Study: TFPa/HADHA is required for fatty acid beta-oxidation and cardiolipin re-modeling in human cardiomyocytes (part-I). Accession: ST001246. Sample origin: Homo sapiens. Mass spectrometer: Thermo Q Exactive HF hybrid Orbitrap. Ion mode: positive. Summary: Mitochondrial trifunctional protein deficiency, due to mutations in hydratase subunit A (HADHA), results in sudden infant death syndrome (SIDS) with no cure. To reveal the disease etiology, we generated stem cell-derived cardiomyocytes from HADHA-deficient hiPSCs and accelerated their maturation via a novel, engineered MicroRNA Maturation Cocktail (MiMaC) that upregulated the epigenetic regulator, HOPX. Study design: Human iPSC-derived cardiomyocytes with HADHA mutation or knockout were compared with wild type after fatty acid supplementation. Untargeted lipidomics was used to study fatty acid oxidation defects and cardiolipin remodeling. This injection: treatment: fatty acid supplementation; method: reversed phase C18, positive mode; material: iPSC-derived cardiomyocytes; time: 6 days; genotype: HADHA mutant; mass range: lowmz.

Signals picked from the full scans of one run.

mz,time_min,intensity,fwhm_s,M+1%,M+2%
236.1675,9.29,1.1e6,19,-,-
936.7808,9.29,7.5e5,3,67,33
922.7607,9.29,5.1e5,3,49,-
842.7228,9.29,4.5e5,6,70,-
393.2901,9.29,4.5e5,39,-,-
901.6465,9.29,4.0e5,2,73,-
816.7074,9.29,3.7e5,3,-,-
220.1753,9.29,3.4e5,3,-,-
467.3159,9.29,3.4e5,3,-,-
640.6238,9.29,3.3e5,7,-,-
627.5342,9.29,3.2e5,6,53,-
350.2541,9.29,2.9e5,14,-,-
825.8173,9.29,2.8e5,4,-,-
625.5187,9.29,2.8e5,6,-,-
663.4534,9.29,2.7e5,7,-,-
399.2527,9.29,2.5e5,3,-,-
220.1820,9.29,2.3e5,3,-,-
781.6115,9.29,2.3e5,2,-,-
432.2379,9.29,2.3e5,2,-,-
603.4404,9.29,2.2e5,2,-,-
921.7436,9.29,2.2e5,4,-,-
455.3155,9.29,2.2e5,3,-,-
220.4264,9.29,2.2e5,3,-,-
713.5506,9.29,2.0e5,3,-,-
502.3161,9.29,1.9e5,3,-,-
577.4247,9.29,1.9e5,1,-,-
210.0841,9.29,1.8e5,2,-,-
441.2994,9.29,1.8e5,3,-,-
750.5578,9.29,1.7e5,7,-,-
671.5036,9.29,1.6e5,3,-,-
121.0284,9.30,3.6e5,88,-,-
338.3416,9.30,3.4e5,7,-,-
371.3153,9.30,2.3e5,7,-,-
645.4871,9.30,1.9e5,3,-,-
196.1591,9.31,1.8e5,5,-,-
217.9673,9.31,1.6e5,9,-,-
826.8198,9.32,1.9e5,4,-,-
740.6752,9.32,1.7e5,4,34,-
641.6271,9.33,1.9e5,4,-,-
196.1791,9.33,1.7e5,4,-,-
130.1612,9.35,6.1e5,7,-,-
766.6916,9.35,3.3e5,5,52,-
944.7685,9.35,1.8e5,5,-,-
187.0575,9.36,5.7e5,246,-,-
196.1800,9.37,1.7e5,4,-,-
135.0837,9.38,5.6e5,10,-,-
149.0304,9.40,2.3e5,9,-,-
227.2063,9.40,1.7e5,13,-,-
832.6965,9.41,6.8e5,5,75,24
579.2926,9.41,2.9e5,10,-,-
214.0705,9.41,2.2e5,6,-,-
303.1469,9.41,2.2e5,11,-,-
842.7216,9.41,1.8e5,2,-,-
792.7076,9.41,5.4e5,6,-,-
214.1480,9.42,2.0e5,4,-,-
135.0838,9.42,5.5e5,7,-,-
130.1533,9.42,2.5e5,5,-,-
437.3454,9.42,2.0e5,7,-,-
793.7103,9.43,3.0e5,5,-,-
797.6622,9.43,2.6e5,5,-,-
873.6937,9.43,2.0e5,3,-,-
214.9529,9.43,1.8e5,3,-,-
206.8938,9.43,1.6e5,6,-,-
797.7853,9.46,4.1e5,4,48,-
823.6777,9.46,2.4e5,3,54,-
196.1590,9.46,1.7e5,7,-,-
825.8167,9.46,2.2e5,4,-,-
301.1945,9.47,1.9e5,8,-,-
149.0161,9.50,2.3e5,5,-,-
130.1625,9.50,5.5e5,2,-,-
130.1662,9.50,1.9e5,2,-,-
214.1017,9.51,1.1e6,33,-,-
187.0616,9.52,8.6e5,225,-,-
214.9531,9.53,1.9e5,4,-,-
575.5037,9.53,1.8e5,4,-,-
921.7732,9.53,5.6e5,12,-,-
214.0738,9.53,4.6e5,26,-,-
130.1535,9.53,2.5e5,4,-,-
338.2326,9.54,7.1e5,100,-,-
971.7878,9.54,1.9e5,4,-,-
920.7704,9.56,7.4e5,7,-,-
818.7236,9.56,5.6e5,18,-,-
599.5036,9.56,2.9e5,7,-,-
970.7858,9.56,2.7e5,4,-,-
996.8001,9.56,1.9e5,4,76,-
948.7916,9.56,1.7e5,3,-,-
383.3310,9.57,2.1e5,4,-,-
419.3154,9.57,2.0e5,20,-,-
149.0307,9.58,2.2e5,5,-,-
226.2167,9.58,2.0e5,21,-,-
214.1468,9.58,1.8e5,10,-,-
654.6396,9.59,3.2e5,7,38,-
868.7383,9.59,3.0e5,5,-,-
369.3516,9.59,2.4e5,6,-,-
279.1736,9.59,1.9e5,3,-,-
600.5063,9.60,1.8e5,3,-,-
688.6037,9.60,2.4e5,4,56,-
409.3829,9.61,1.4e6,4,34,4
125.1074,9.61,4.7e5,65,-,-
708.6656,9.61,4.2e5,4,43,-
819.7266,9.61,3.7e5,13,-,-
149.0174,9.61,3.3e5,4,-,-
750.5575,9.61,2.2e5,4,56,-
899.7083,9.61,2.1e5,4,62,-
872.7609,9.61,1.6e5,3,-,-
894.7551,9.62,6.6e5,10,58,-
682.6495,9.62,2.2e5,3,-,-
713.6204,9.62,1.7e5,5,-,-
888.8003,9.62,1.6e5,3,-,-
279.1410,9.63,4.1e5,166,-,-
447.3469,9.63,3.1e5,116,-,-
130.1534,9.63,2.8e5,9,-,-
142.0040,9.63,2.7e5,8,-,-
213.2313,9.63,2.4e5,3,-,-
214.9533,9.63,2.1e5,5,-,-
196.1592,9.63,1.9e5,26,-,-
214.0701,9.64,3.2e5,4,-,-
217.9679,9.66,1.6e5,8,-,-
214.1053,9.67,4.9e5,11,-,-
214.0704,9.67,3.7e5,4,-,-
210.3130,9.67,1.7e5,3,-,-
153.1386,9.68,2.3e5,4,-,-
825.8173,9.69,6.3e5,4,56,-
214.0321,9.70,4.3e5,4,-,-
435.3217,9.70,4.0e5,54,-,-
149.0288,9.70,1.6e5,3,-,-
279.1771,9.70,3.8e5,151,-,-
279.1734,9.70,3.1e5,4,-,-
214.1122,9.70,2.5e5,8,-,-
317.1148,9.71,6.1e5,38,-,-
323.1965,9.71,6.1e5,81,-,-
226.9512,9.71,5.2e5,40,-,-
214.0671,9.72,1.9e5,6,-,-
946.7859,9.73,1.1e6,6,66,-
972.8016,9.73,8.9e5,5,69,39
951.7409,9.73,7.4e5,5,67,23
977.7564,9.73,6.0e5,4,47,21
216.9227,9.73,6.0e5,39,-,-
579.2928,9.73,4.0e5,14,-,-
998.8156,9.73,3.4e5,4,72,34
925.7246,9.73,3.3e5,6,52,-
691.4190,9.73,2.9e5,2,-,-
130.1531,9.73,2.9e5,6,-,-
450.3576,9.73,2.5e5,5,-,-
437.3453,9.73,2.3e5,3,-,-
429.2402,9.73,2.3e5,3,-,-
849.6942,9.74,5.8e5,6,59,19
214.0359,9.74,2.9e5,4,-,-
214.1087,9.75,2.9e5,34,-,-
214.9532,9.75,2.1e5,4,-,-
339.2361,9.75,1.8e5,7,-,-
844.7392,9.76,9.2e5,7,71,-
130.1536,9.76,2.6e5,14,-,-
303.1469,9.76,2.5e5,11,-,-
218.9198,9.77,1.9e5,12,-,-
714.6190,9.78,3.1e5,5,49,-
940.8318,9.78,1.8e5,7,31,-
870.7546,9.79,1.5e6,12,63,24
875.7102,9.79,8.4e5,7,59,-
719.5736,9.79,2.3e5,4,42,-
369.3516,9.79,2.1e5,5,-,-
124.0870,9.80,3.5e5,137,-,-
206.8939,9.80,1.7e5,4,-,-
853.8477,9.80,2.4e5,3,68,-
196.1800,9.80,1.6e5,8,-,-
217.9699,9.82,1.7e5,4,-,-
773.6625,9.82,2.7e5,5,-,-
217.0885,9.83,8.7e5,105,-,-
768.7079,9.83,6.9e5,4,62,19
901.7258,9.84,1.3e6,10,69,-
799.6785,9.84,1.3e6,4,47,-
864.8015,9.84,3.9e5,4,67,13
966.8484,9.84,3.4e5,6,-,-
668.6553,9.84,3.0e5,7,55,-
878.8167,9.84,2.6e5,2,62,-
227.2063,9.84,1.8e5,6,-,-
846.7121,9.84,1.7e5,3,69,-
130.1613,9.85,6.2e5,16,-,-
214.9516,9.85,1.8e5,3,-,-
213.2324,9.86,1.7e5,5,-,-
927.7415,9.87,1.5e6,7,-,-
929.7477,9.87,3.7e5,9,-,-
198.1767,9.87,2.7e5,4,-,-
951.8143,9.87,2.2e5,6,-,-
1006.8799,9.88,3.0e5,6,67,-
993.8676,9.88,2.5e5,4,-,-
943.7145,9.88,2.0e5,7,-,-
214.1172,9.88,1.8e5,4,-,-
925.7975,9.90,3.1e5,7,-,-
904.8322,9.90,2.7e5,5,65,-
601.5190,9.90,2.3e5,9,-,-
1018.8791,9.90,1.9e5,5,71,-
928.7448,9.90,1.1e6,7,-,-
890.8177,9.90,4.9e5,5,56,23
992.8639,9.90,3.7e5,7,-,-
967.8519,9.90,2.5e5,3,-,-
955.7632,9.90,2.2e5,4,-,-
998.8170,9.91,2.0e5,3,-,-
369.3520,9.91,2.0e5,3,-,-
980.8631,9.91,2.0e5,4,-,-
196.1799,9.91,1.9e5,4,-,-
973.8041,9.91,1.7e5,6,-,-
192.0736,9.91,1.7e5,3,-,-
825.6945,9.92,1.6e6,6,53,18
352.2482,9.92,1.2e6,213,-,-
338.3417,9.92,2.7e5,4,-,-
371.3157,9.92,2.0e5,6,-,-
867.6836,9.93,2.1e5,3,-,-
851.7100,9.93,1.9e6,7,63,18
916.8332,9.93,5.1e5,8,56,-
130.1532,9.93,2.6e5,5,-,-
825.8172,9.94,4.6e5,4,-,-
930.8482,9.94,3.2e5,9,75,-
196.1447,9.94,1.8e5,5,-,-
217.9684,9.94,1.7e5,10,-,-
160.0228,9.95,5.2e5,82,-,-
213.2287,9.95,2.3e5,3,-,-
214.9558,9.95,2.3e5,3,-,-
826.8200,9.96,3.1e5,3,-,-
450.3579,9.96,2.2e5,8,-,-
214.1018,9.97,1.1e6,28,-,-
233.1121,9.98,4.3e5,28,-,-
226.2170,9.98,2.1e5,3,-,-
214.0334,9.98,2.1e5,10,-,-
214.0672,9.98,1.9e5,4,-,-
878.7286,9.99,1.6e6,6,-,-
957.8672,9.99,2.8e5,6,24,-
893.6990,9.99,2.7e5,6,-,-
752.7125,9.99,2.2e5,4,60,-
214.0739,10.00,5.0e5,30,-,-
279.1358,10.00,1.7e5,6,-,-
135.0838,10.01,6.0e5,30,11,-
942.8484,10.01,5.8e5,6,83,-
956.8633,10.01,3.5e5,10,-,-
210.3127,10.01,1.8e5,8,-,-
894.7032,10.01,1.7e5,4,-,-
690.6185,10.02,6.1e5,4,47,-
879.7317,10.02,4.4e5,6,34,-
695.5739,10.02,3.4e5,5,64,-
211.1936,10.03,7.5e5,43,-,-
369.3514,10.03,8.7e5,4,26,-
225.2092,10.03,6.4e5,57,-,-
716.6341,10.03,3.4e5,4,61,-
750.5577,10.03,2.5e5,4,27,-
149.0162,10.03,2.4e5,7,-,-
190.0499,10.03,1.9e5,4,-,-
502.3161,10.03,1.7e5,3,-,-
480.3956,10.04,2.5e5,6,-,-
304.2105,10.04,2.2e5,5,-,-
239.2247,10.04,1.8e5,4,-,-
192.0735,10.04,1.7e5,2,-,-
214.0704,10.05,2.8e5,11,-,-
213.1616,10.05,2.2e5,3,-,-
256.8206,10.06,1.9e5,13,-,-
927.7411,10.06,8.8e5,5,-,-
213.1910,10.06,3.4e5,15,-,-
1005.7880,10.07,2.4e5,4,76,-
158.1539,10.07,1.8e5,8,-,-
975.8198,10.08,1.0e6,8,40,-
1000.8323,10.08,5.5e5,7,79,44
980.7755,10.08,5.2e5,6,-,-
1018.8797,10.08,2.5e5,4,-,-
953.7567,10.09,9.6e5,6,73,-
974.8168,10.10,1.3e6,6,-,-
979.7719,10.10,5.8e5,7,-,-
217.9697,10.10,1.9e5,6,-,-
196.1591,10.10,1.8e5,21,-,-
1019.8826,10.10,1.8e5,4,-,-
210.3124,10.10,1.7e5,4,-,-
1033.8984,10.10,1.6e5,3,-,-
682.6705,10.11,2.8e5,6,54,-
198.1766,10.11,2.8e5,9,23,-
825.6943,10.11,2.6e5,5,-,-
130.1531,10.11,2.4e5,8,-,-
214.1053,10.11,4.2e5,20,-,-
821.7424,10.11,4.1e5,5,33,-
214.0800,10.12,1.2e6,47,-,-
893.6991,10.13,1.8e5,6,32,-
214.0309,10.13,1.7e5,7,-,-
214.0705,10.14,2.7e5,5,-,-
142.9963,10.14,2.0e5,3,-,-
916.8329,10.15,3.7e5,5,-,-
854.8516,10.15,2.7e5,4,-,-
853.7164,10.15,2.6e5,3,-,-
931.8506,10.15,1.7e5,2,-,-
130.1645,10.16,2.9e5,13,-,-
834.7542,10.16,2.3e5,6,56,-
214.1087,10.16,2.5e5,7,-,-
853.8485,10.17,4.2e5,4,-,-
130.1613,10.18,6.6e5,9,-,-
368.2702,10.18,2.3e5,22,-,-
860.7699,10.18,2.2e5,7,-,-
195.1574,10.20,3.1e5,65,-,-
955.8505,10.21,2.1e5,5,-,-
928.8168,10.22,4.2e5,5,20,-
970.8709,10.22,3.6e5,5,-,-
130.1532,10.22,2.3e5,4,-,-
987.7148,10.24,2.3e5,5,-,-
940.8296,10.24,1.8e5,2,-,-
994.8795,10.24,1.8e6,4,72,25
968.8641,10.24,1.3e6,5,78,-
369.3515,10.24,1.0e6,6,34,-
1008.8948,10.24,1.0e6,5,76,30
982.8794,10.24,9.5e5,5,65,25
1020.8953,10.24,6.8e5,5,74,30
945.7298,10.24,4.9e5,6,72,35
1034.9103,10.24,4.4e5,5,79,20
980.8637,10.24,4.2e5,4,61,-
919.7156,10.24,4.0e5,5,70,-
231.1959,10.24,3.1e5,4,-,-
988.7173,10.24,2.5e5,3,62,-
224.6923,10.24,2.0e5,4,-,-
966.8443,10.24,2.0e5,4,-,-
231.4472,10.24,1.9e5,4,-,-
214.9557,10.24,1.8e5,3,-,-
1006.8789,10.24,1.7e5,3,-,-
971.7429,10.25,2.3e5,4,68,-
231.2031,10.25,1.7e5,5,-,-
961.6994,10.25,1.6e5,4,-,-
213.2309,10.26,2.4e5,4,-,-
210.3132,10.26,1.8e5,9,-,-
798.7452,10.27,6.4e5,5,-,-
666.6178,10.27,4.8e5,5,51,-
802.6977,10.27,3.8e5,5,-,-
198.1766,10.27,2.5e5,3,-,-
881.8353,10.27,1.8e5,2,-,-
214.1086,10.28,2.6e5,5,-,-
214.0314,10.28,1.7e5,7,-,-
797.7419,10.29,1.7e6,5,-,-
866.8166,10.29,3.5e5,5,61,-
880.8304,10.29,2.5e5,4,-,-
801.6944,10.29,6.2e5,4,-,-
843.6843,10.30,3.7e5,4,36,-
218.0844,10.30,2.2e5,7,-,-
205.6851,10.30,1.8e5,4,-,-
826.7663,10.30,1.7e5,4,-,-
892.8325,10.31,1.5e6,5,77,22
906.8466,10.31,9.3e5,4,63,22
885.6690,10.31,2.0e5,3,-,-
864.8005,10.32,2.0e5,4,-,-
265.1436,10.32,3.6e5,110,-,-
130.1643,10.32,3.0e5,6,-,-
549.4881,10.32,2.6e5,3,-,-
879.8174,10.32,2.1e5,4,-,-
214.0697,10.32,1.9e5,3,-,-
851.7799,10.33,1.8e6,6,19,-
932.8631,10.33,1.8e6,6,60,-
135.0837,10.33,6.4e5,32,-,-
869.6991,10.33,5.5e5,4,66,30
696.6863,10.33,3.7e5,4,47,-
905.8339,10.33,3.4e5,4,-,-
982.7915,10.33,3.0e5,4,-,-
911.6835,10.33,2.7e5,5,73,60
190.0498,10.33,1.6e5,4,-,-
577.5190,10.34,1.9e5,3,-,-
890.8157,10.35,3.2e5,4,61,-
224.2007,10.35,2.4e5,2,-,-
212.1886,10.35,5.0e5,6,-,-
912.8005,10.35,4.7e5,6,-,-
882.7509,10.35,4.1e5,5,-,-
934.8703,10.35,3.6e5,7,-,-
938.8162,10.35,3.5e5,6,78,-
772.6815,10.35,3.5e5,4,-,-
212.1950,10.35,3.0e5,6,-,-
212.4396,10.35,2.9e5,6,-,-
192.0735,10.35,2.5e5,7,-,-
213.2309,10.35,2.3e5,4,-,-
897.7197,10.35,1.8e5,7,-,-
212.4455,10.35,1.6e5,5,-,-
214.1016,10.37,7.9e5,4,-,-
214.9532,10.37,2.7e5,4,-,-
218.6924,10.38,8.0e5,4,15,-
895.7155,10.38,7.5e5,5,65,-
218.9432,10.38,5.1e5,4,-,-
218.6992,10.38,4.6e5,4,20,-
937.6996,10.38,4.3e5,6,59,50
853.8492,10.38,3.9e5,3,53,-
886.7843,10.38,3.1e5,6,67,-
913.8041,10.38,2.9e5,6,-,-
218.9499,10.38,2.8e5,4,-,-
170.0963,10.38,2.8e5,4,-,-
601.5193,10.38,2.6e5,3,38,-
575.5039,10.38,2.3e5,2,-,-
984.8948,10.39,1.6e6,7,67,28
930.8467,10.39,8.6e5,5,64,-
225.1961,10.39,6.8e5,3,16,-
956.8624,10.39,6.5e5,6,60,-
921.7295,10.39,6.2e5,10,-,-
916.8334,10.39,5.1e5,5,51,-
225.4469,10.39,3.9e5,3,-,-
225.2032,10.39,3.8e5,3,-,-
964.7194,10.39,2.7e5,8,82,-
419.3156,10.39,2.7e5,2,-,-
923.7348,10.39,2.5e5,3,-,-
225.4538,10.39,2.4e5,3,-,-
947.7310,10.39,2.2e5,3,-,-
301.1943,10.39,2.0e5,3,-,-
192.1384,10.40,3.9e5,83,-,-
942.8456,10.40,3.1e5,5,-,-
210.0583,10.40,2.3e5,5,-,-
